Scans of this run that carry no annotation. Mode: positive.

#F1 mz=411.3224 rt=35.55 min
- 396.3268:9.8
- 393.3084:33.1
- 369.1872:9.5
- 355.2377:100.0
- 354.2827:6.5
- 341.2534:5.8
- 327.3224:4.1
- 325.2906:3.0
- 299.2664:6.6
- 285.1906:4.5

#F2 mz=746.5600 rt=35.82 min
- 728.4731:5.6
- 605.5477:8.3
- 388.2531:23.1
- 386.2229:5.0
- 359.2419:5.2
- 186.0184:8.2
- 185.0092:20.7
- 183.9989:100.0

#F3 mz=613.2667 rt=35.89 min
- 597.1337:3.4
- 596.1486:100.0
- 594.8947:5.8
- 557.3598:85.9
- 556.4122:3.6
- 501.3092:9.8
- 339.9724:14.3
- 327.2610:15.1
- 239.1587:36.3

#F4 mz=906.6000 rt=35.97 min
- 906.5951:44.5
- 888.6583:29.5
- 874.5786:13.6
- 847.5615:15.9
- 846.3921:11.0
- 821.6138:14.8
- 752.6161:11.2
- 646.4647:100.0
- 286.9103:13.6
- 283.0255:16.7

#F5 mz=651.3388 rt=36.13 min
- 634.2405:100.0
- 632.8436:4.4
- 595.3699:82.7
- 594.4071:4.5
- 539.3084:6.0
- 341.2762:8.4
- 321.9812:33.9
- 295.2510:74.6
- 277.2072:8.1
- 184.0377:8.7

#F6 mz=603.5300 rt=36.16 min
- 603.5349:100.0
- 585.4181:9.4
- 547.4433:10.1
- 529.5354:10.7
- 341.2927:20.6
- 321.2494:13.5
- 319.2328:10.8
- 265.1971:53.3
- 263.1664:7.6
- 247.1984:8.5

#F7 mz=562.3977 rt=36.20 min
- 545.4771:31.6
- 544.5017:100.0
- 526.6511:8.5
- 506.3539:24.2
- 475.1921:10.8
- 461.1889:8.1
- 316.3275:18.3
- 288.3099:16.2
- 280.2762:8.3
- 270.2684:9.7

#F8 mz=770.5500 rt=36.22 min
- 753.5304:5.5
- 752.6011:7.7
- 711.4939:5.1
- 646.5099:8.7
- 629.5474:41.8
- 628.6490:4.5
- 627.6049:5.4
- 185.9869:8.6
- 185.0096:18.7
- 184.0060:100.0

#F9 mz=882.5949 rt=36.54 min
- 864.5939:7.0
- 823.5750:3.5
- 795.5161:5.5
- 623.5237:3.2
- 622.4526:18.4
- 572.3873:4.4
- 283.0505:4.0
- 183.9988:100.0

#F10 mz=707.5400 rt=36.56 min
- 651.4111:52.6
- 595.3744:6.3
- 583.4886:4.8
- 184.9940:18.9
- 184.0009:100.0

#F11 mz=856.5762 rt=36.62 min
- 839.7971:3.3
- 838.6621:7.0
- 797.5528:9.1
- 796.6473:5.5
- 776.4647:4.7
- 769.5259:11.5
- 671.6882:6.7
- 657.6740:12.6
- 283.0231:4.7
- 184.0320:100.0

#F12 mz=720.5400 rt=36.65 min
- 702.5297:20.3
- 664.4621:4.2
- 596.5150:4.1
- 385.2437:13.0
- 364.2352:6.0
- 362.2278:7.1
- 336.2126:29.9
- 186.0169:9.0
- 185.0174:25.1
- 184.0222:100.0

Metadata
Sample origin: Homo sapiens
Acquired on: LTQ Orbitrap Velos
Preparation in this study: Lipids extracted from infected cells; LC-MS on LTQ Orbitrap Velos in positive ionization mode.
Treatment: mock infection
Strain: 2B4
Dose: MOI 5
Method: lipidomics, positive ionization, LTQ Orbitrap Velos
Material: cells
Time: 36 h post-infection
Title: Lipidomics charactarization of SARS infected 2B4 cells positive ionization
